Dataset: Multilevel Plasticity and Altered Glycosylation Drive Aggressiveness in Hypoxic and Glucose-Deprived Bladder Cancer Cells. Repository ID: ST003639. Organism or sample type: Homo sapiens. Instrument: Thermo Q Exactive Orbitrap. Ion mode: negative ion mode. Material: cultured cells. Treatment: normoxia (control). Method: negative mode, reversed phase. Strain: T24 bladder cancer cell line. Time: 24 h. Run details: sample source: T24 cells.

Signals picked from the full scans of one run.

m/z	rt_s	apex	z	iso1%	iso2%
257.1766	362	1.9e5	-	-	-
309.8611	362	1.4e5	-	-	-
467.8357	362	9.9e4	-	-	-
149.8867	362	8.8e4	-	-	-
264.8745	362	7.1e4	-	-	-
263.8775	362	6.6e4	-	-	-
191.8622	362	6.1e4	-	-	-
123.0080	362	5.9e4	-	-	-
238.9161	364	2.3e5	-	-	-
232.9251	364	2.1e5	-	-	-
255.1610	364	9.4e4	-	-	-
534.8064	364	7.9e4	-	-	-
482.8120	364	7.4e4	-	-	-
199.8943	364	6.1e4	-	-	-
157.8627	364	5.6e4	-	-	-
257.9018	365	5.5e5	-	-	-
253.1453	365	9.7e4	-	-	-
197.9634	365	7.1e4	-	-	-
168.9312	365	6.4e4	-	-	-
214.8911	366	9.5e4	-	-	-
192.9496	366	8.5e4	-	-	-
239.1294	368	2.2e5	-	-	-
311.2240	368	8.4e4	-	-	-
318.9073	368	7.4e4	-	-	-
146.0242	368	7.3e4	-	-	-
251.1660	368	6.5e4	-	-	-
223.1013	369	4.6e5	-	-	-
227.2020	369	1.7e5	-	-	-
215.1655	369	9.8e4	-	-	-
168.9198	369	4.9e4	-	-	-
174.9331	370	7.6e4	-	-	-
310.9030	370	7.3e4	-	-	-
197.0081	370	5.3e4	-	-	-
288.9375	372	6.2e5	1	16	-
281.8557	372	7.9e4	-	-	-
159.9816	372	7.9e4	-	-	-
222.8995	372	7.4e4	-	-	-
308.8861	372	7.1e4	-	-	-
324.8799	372	6.7e4	-	-	-
438.8231	372	6.0e4	-	-	-
134.9138	372	5.8e4	-	-	-
174.9478	373	1.4e5	-	-	-
163.9509	373	7.8e4	-	-	-
326.9046	373	7.3e4	-	-	-
283.8761	373	6.8e4	-	-	-
321.8736	373	5.5e4	-	-	-
245.8953	373	5.3e4	-	-	-
372.9025	374	1.7e5	-	-	-
118.9655	374	1.1e5	-	-	-
483.8085	374	1.0e5	-	-	-
249.8700	374	8.8e4	-	-	-
171.0660	374	6.6e4	-	-	-
160.9823	374	5.4e4	-	-	-
174.9808	374	5.3e4	-	-	-
309.1719	376	1.5e5	-	-	-
267.1610	376	8.3e4	-	-	-
144.9229	376	7.2e4	-	-	-
216.8538	376	6.6e4	-	-	-
154.0366	376	5.9e4	-	-	-
387.8783	376	5.9e4	-	-	-
371.8705	376	5.7e4	-	-	-
222.8745	376	5.5e4	-	-	-
338.8418	376	5.2e4	-	-	-
181.8999	377	1.2e5	-	-	-
200.0120	378	6.0e5	-	-	-
202.0091	378	1.9e5	-	-	-
180.8619	378	7.1e4	-	-	-
189.8699	378	5.9e4	-	-	-
156.9630	378	5.1e4	-	-	-
224.1659	380	1.4e5	-	-	-
387.8601	380	1.0e5	-	-	-
360.8415	380	9.0e4	-	-	-
213.1499	380	8.7e4	-	-	-
512.3009	381	5.2e5	1	29	-
194.0822	381	8.4e4	-	-	-
396.7898	381	5.1e4	-	-	-
160.9757	382	3.8e5	-	-	-
389.8927	382	7.8e4	-	-	-
130.9652	382	5.9e4	-	-	-
319.8905	384	6.4e5	-	-	-
206.9219	384	5.1e5	-	-	-
140.9855	384	4.2e5	-	-	-
135.9123	384	2.0e5	-	-	-
161.8843	384	1.4e5	-	-	-
159.0658	384	7.4e4	-	-	-
174.8924	384	6.7e4	-	-	-
253.2180	385	2.8e5	-	-	-
442.3189	385	1.5e5	-	-	-
175.9513	385	6.7e4	-	-	-
134.0465	385	6.1e4	-	-	-
94.9797	385	5.3e4	-	-	-
123.0080	385	5.1e4	-	-	-
369.8427	386	4.9e4	-	-	-
117.0182	386	4.5e4	-	-	-
279.1611	387	5.9e5	1	18	-
322.9178	387	9.4e4	-	-	-
161.9480	387	6.3e4	-	-	-
194.9565	387	5.9e4	-	-	-
189.9279	387	5.2e4	-	-	-
211.1342	389	3.7e5	-	-	-
226.9449	389	1.0e5	-	-	-
103.0391	389	6.7e4	-	-	-
197.0819	389	6.3e4	-	-	-
217.8659	389	5.6e4	-	-	-
193.9595	389	4.5e4	-	-	-
178.9489	390	3.9e5	-	-	-
176.9616	390	2.2e5	-	-	-
257.9979	390	1.4e5	-	-	-
201.1497	390	1.3e5	-	-	-
174.9428	390	5.3e4	-	-	-
195.1390	391	4.5e5	-	-	-
241.1451	391	1.3e5	-	-	-
362.8749	391	6.9e4	-	-	-
211.9468	391	5.9e4	-	-	-
192.9588	393	3.9e5	-	-	-
227.1657	393	1.3e5	-	-	-
452.2798	393	1.1e5	-	-	-
308.9081	393	7.0e4	-	-	-
451.8621	393	5.9e4	-	-	-
214.7966	393	5.5e4	-	-	-
193.8770	394	1.7e5	-	-	-
129.0186	394	5.4e4	-	-	-
529.2914	395	1.6e5	-	-	-
502.2726	395	1.5e5	-	-	-
310.0162	397	6.1e5	-	-	-
302.0577	397	4.9e5	-	-	-
304.0724	397	4.5e5	-	-	-
320.0449	397	4.4e5	-	-	-
293.0259	397	3.3e5	-	-	-
282.9971	397	2.9e5	-	-	-
277.0533	397	2.8e5	-	-	-
159.8864	397	2.6e5	-	-	-
284.9941	397	1.9e5	-	-	-
450.0035	397	1.9e5	-	-	-
225.1111	397	1.8e5	-	-	-
449.1756	397	1.7e5	-	-	-
482.9957	397	1.4e5	-	-	-
301.0594	397	1.2e5	-	-	-
295.0228	397	1.1e5	-	-	-
374.9868	397	5.2e4	-	-	-
433.0130	398	5.2e5	-	-	-
313.2396	398	4.1e5	-	-	-
337.0353	398	3.9e5	-	-	-
271.1047	398	3.8e5	-	-	-
353.0373	398	3.4e5	-	-	-
417.0411	398	3.1e5	-	-	-
355.0698	398	2.3e5	-	-	-
312.0132	398	1.9e5	-	-	-
371.0423	398	1.8e5	-	-	-
432.0162	398	1.6e5	-	-	-
401.0631	398	1.5e5	-	-	-
420.9902	398	1.5e5	-	-	-
422.9840	398	1.3e5	-	-	-
498.9681	398	1.3e5	-	-	-
434.0308	398	1.0e5	-	-	-
388.0328	398	7.2e4	-	-	-
191.8622	398	5.6e4	-	-	-
183.0042	398	5.1e4	-	-	-
516.3350	399	1.3e5	-	-	-
214.8910	399	8.2e4	-	-	-
164.8740	399	6.8e4	-	-	-
293.1770	401	2.6e5	-	-	-
450.2643	401	2.0e5	-	-	-
174.8288	401	1.6e5	-	-	-
175.8733	401	5.9e4	-	-	-
303.2340	402	2.8e5	-	-	-
492.3344	402	1.6e5	-	-	-
295.1561	402	1.4e5	-	-	-
279.2340	402	1.1e5	-	-	-
195.9391	402	8.7e4	-	-	-
148.9667	403	2.0e5	-	-	-
215.1654	403	1.8e5	-	-	-
311.2240	403	1.4e5	-	-	-
232.9152	403	1.2e5	-	-	-
326.8519	403	7.8e4	-	-	-
182.8848	403	7.3e4	-	-	-
562.3172	405	2.2e5	-	-	-
498.2646	405	1.8e5	-	-	-
216.8538	405	6.6e4	-	-	-
318.9075	405	6.2e4	-	-	-
276.8975	405	5.8e4	-	-	-
316.8023	405	4.9e4	-	-	-
213.1499	406	1.3e5	-	-	-
201.8481	406	1.2e5	-	-	-
438.8582	406	7.1e4	-	-	-
483.8087	406	6.6e4	-	-	-
283.8762	406	5.5e4	-	-	-
324.8802	406	5.0e4	-	-	-
273.0932	407	3.0e5	-	-	-
249.1502	407	2.1e5	-	-	-
305.0790	407	2.0e5	-	-	-
286.9771	407	1.8e5	-	-	-
544.3083	407	7.9e4	-	-	-
456.7895	407	7.5e4	-	-	-
329.8457	407	6.5e4	-	-	-
202.9610	407	5.7e4	-	-	-
121.9988	407	5.3e4	-	-	-
242.9440	409	6.7e5	-	-	-
336.8809	409	2.3e5	-	-	-
259.9344	409	2.2e5	-	-	-
150.9464	409	1.5e5	-	-	-
311.8590	409	7.9e4	-	-	-
99.0078	409	6.7e4	-	-	-
316.8704	409	5.4e4	-	-	-
281.8557	409	5.4e4	-	-	-
121.9433	409	4.7e4	-	-	-
166.9240	410	5.9e5	-	-	-
278.9083	410	1.0e5	-	-	-
204.9667	410	5.9e4	-	-	-
403.8324	410	5.6e4	-	-	-
308.8864	410	5.5e4	-	-	-
176.9609	411	2.1e5	-	-	-
443.2780	411	1.8e5	-	-	-
359.2090	411	1.5e5	-	-	-
303.9129	411	1.3e5	-	-	-
226.9660	411	1.1e5	-	-	-
467.8361	411	8.4e4	-	-	-
168.9198	411	5.7e4	-	-	-
253.1453	411	5.6e4	-	-	-
247.8729	413	2.0e5	-	-	-
329.2498	413	1.8e5	-	-	-
518.3506	413	1.5e5	-	-	-
496.3064	413	1.4e5	-	-	-
176.9519	413	1.2e5	-	-	-
177.9661	413	9.5e4	-	-	-
449.8491	413	8.2e4	-	-	-
357.8272	413	7.5e4	-	-	-
351.1862	413	6.8e4	-	-	-
301.0981	413	6.8e4	-	-	-
186.8732	413	6.7e4	-	-	-
378.8464	413	6.3e4	-	-	-
173.9573	413	6.0e4	-	-	-
451.8627	413	5.9e4	-	-	-
130.9652	413	5.3e4	-	-	-
353.8711	413	5.3e4	-	-	-
208.9536	413	4.9e4	-	-	-
440.8171	414	9.0e4	-	-	-
187.9297	414	8.4e4	-	-	-
322.8918	414	7.4e4	-	-	-
353.8957	414	5.8e4	-	-	-
518.8333	414	5.6e4	-	-	-
221.8428	415	1.1e5	-	-	-
408.2535	415	1.0e5	-	-	-
101.0599	415	6.4e4	-	-	-
337.8928	415	5.4e4	-	-	-
360.9708	415	5.3e4	-	-	-
227.0829	417	1.3e5	-	-	-
240.8559	417	5.8e4	-	-	-
161.9479	417	5.6e4	-	-	-
384.8482	417	5.5e4	-	-	-
277.9156	417	4.7e4	-	-	-
555.3071	418	2.7e5	-	-	-
217.0985	418	2.7e5	-	-	-
528.2880	418	2.2e5	-	-	-
225.1500	418	1.1e5	-	-	-
668.2760	418	1.1e5	-	-	-
526.3164	418	9.7e4	-	-	-
267.8490	418	9.4e4	-	-	-
193.9595	418	5.4e4	-	-	-
214.7963	418	5.1e4	-	-	-
188.0928	419	1.3e5	-	-	-
241.2178	419	6.1e4	-	-	-
344.9581	419	5.1e4	-	-	-
255.2337	420	5.5e5	1	20	-
444.3347	420	3.1e5	-	-	-
144.1024	420	1.1e5	-	-	-
267.0918	420	8.1e4	-	-	-
362.8748	420	6.3e4	-	-	-
214.8906	420	5.9e4	-	-	-
189.7883	420	4.8e4	-	-	-
459.2043	422	6.8e5	1	27	-
175.9684	422	5.4e5	-	-	-
195.8552	422	4.9e5	-	-	-
152.9025	422	2.3e5	-	-	-
449.1754	422	8.2e4	-	-	-
257.2130	422	7.4e4	-	-	-
189.9277	422	6.0e4	-	-	-
122.0321	422	5.8e4	-	-	-
185.0819	422	5.1e4	-	-	-
169.8872	422	4.8e4	-	-	-
199.1340	422	4.6e4	-	-	-
212.8645	423	4.0e5	-	-	-
246.8871	423	1.3e5	-	-	-
290.9350	423	8.8e4	-	-	-
227.1657	423	8.4e4	-	-	-
296.8839	423	8.0e4	-	-	-
211.9468	423	6.3e4	-	-	-
375.8169	423	6.3e4	-	-	-
263.8775	423	6.0e4	-	-	-
189.8692	423	5.5e4	-	-	-
208.0981	424	5.9e5	-	-	-
233.8087	424	6.3e4	-	-	-
280.9059	424	5.8e4	-	-	-
126.9045	424	5.8e4	-	-	-
181.9173	426	5.0e5	-	-	-
305.9278	426	2.3e5	-	-	-
189.8650	426	1.3e5	-	-	-
315.2552	426	1.2e5	-	-	-
308.9081	426	8.0e4	-	-	-
389.8929	426	7.4e4	-	-	-
334.8660	426	6.6e4	-	-	-
190.9353	426	6.2e4	-	-	-
129.0186	426	5.5e4	-	-	-
157.8627	426	4.8e4	-	-	-
199.8498	427	2.8e5	-	-	-
208.8721	427	7.4e4	-	-	-
502.8603	427	5.6e4	-	-	-
175.8733	427	5.2e4	-	-	-
214.8908	428	5.9e4	-	-	-
215.8692	428	5.6e4	-	-	-
524.2803	430	2.0e5	-	-	-
99.0078	430	5.3e4	-	-	-
194.9564	430	5.1e4	-	-	-
500.2803	431	3.7e5	-	-	-
221.0823	431	6.5e4	-	-	-
214.8611	431	5.1e4	-	-	-
274.9101	431	5.0e4	-	-	-
470.3503	432	6.9e5	1	33	-
243.1972	432	3.5e5	-	-	-
526.3168	432	2.2e5	-	-	-
144.1024	432	1.6e5	-	-	-
188.0928	432	1.2e5	-	-	-
327.2553	432	1.1e5	-	-	-
424.3448	432	1.1e5	-	-	-
600.3089	432	1.1e5	-	-	-
356.9258	432	7.0e4	-	-	-
173.8311	432	5.4e4	-	-	-
451.8633	432	5.2e4	-	-	-
197.8523	434	5.5e5	-	-	-
723.3841	434	2.1e5	-	-	-
215.1655	434	1.6e5	-	-	-
241.1815	434	1.3e5	-	-	-
293.1770	434	9.3e4	-	-	-
310.9034	434	6.4e4	-	-	-
214.8912	434	6.4e4	-	-	-
190.8584	435	3.0e5	1	20	-
176.8259	436	7.7e4	-	-	-
159.0420	436	5.2e4	-	-	-
393.2510	438	6.1e5	1	21	-
265.8518	438	1.3e5	-	-	-
227.0830	438	4.9e4	-	-	-
293.1405	439	3.3e5	-	-	-
311.2239	439	2.0e5	-	-	-
272.9601	439	6.1e4	-	-	-
269.2131	440	2.8e5	-	-	-
176.9615	440	1.6e5	-	-	-
130.0502	440	5.3e4	-	-	-
293.2133	442	1.6e5	-	-	-
315.2550	442	1.5e5	-	-	-
245.8954	442	6.7e4	-	-	-
189.9276	442	5.2e4	-	-	-
229.1449	443	6.5e5	-	-	-
581.3230	443	5.0e5	1	34	-
554.3038	443	4.4e5	-	-	-
317.0702	443	3.8e5	-	-	-
612.3331	443	2.1e5	-	-	-
316.0734	443	1.9e5	-	-	-
318.0880	443	1.7e5	-	-	-
285.1204	443	1.7e5	-	-	-
694.2918	443	1.6e5	-	-	-
222.8506	443	1.4e5	-	-	-
431.0564	443	1.4e5	-	-	-
556.3001	443	1.4e5	-	-	-
324.0317	443	1.4e5	-	-	-
314.0791	443	1.3e5	-	-	-
297.0127	443	1.2e5	-	-	-
279.1610	443	1.1e5	-	-	-
447.0287	443	1.1e5	-	-	-
187.8698	443	1.0e5	-	-	-
334.0605	443	1.0e5	-	-	-
174.9425	443	7.2e4	-	-	-
240.8559	443	5.9e4	-	-	-
161.9479	443	5.0e4	-	-	-
185.0817	443	4.7e4	-	-	-
588.3330	444	3.1e5	-	-	-
286.9771	444	2.0e5	-	-	-
535.3537	444	1.7e5	-	-	-
237.1172	444	7.3e4	-	-	-
227.2020	444	6.1e4	-	-	-
214.8719	444	5.6e4	-	-	-
360.9711	444	4.6e4	-	-	-
220.8536	446	2.1e5	-	-	-
187.8524	446	1.2e5	-	-	-
510.3218	447	4.4e5	1	33	-
187.8540	447	1.3e5	-	-	-
187.8424	447	1.1e5	-	-	-
229.1814	447	5.9e4	-	-	-
174.9489	448	1.1e5	-	-	-
235.9729	448	7.3e4	-	-	-
451.8635	448	6.1e4	-	-	-
227.1657	448	5.9e4	-	-	-
104.9529	448	5.6e4	-	-	-
263.8775	448	5.3e4	-	-	-
241.2178	448	5.2e4	-	-	-
167.9367	448	5.1e4	-	-	-
378.8465	448	5.0e4	-	-	-
454.8222	448	5.0e4	-	-	-
464.2799	450	1.7e5	-	-	-
239.9143	450	1.6e5	-	-	-
257.2130	450	1.3e5	-	-	-
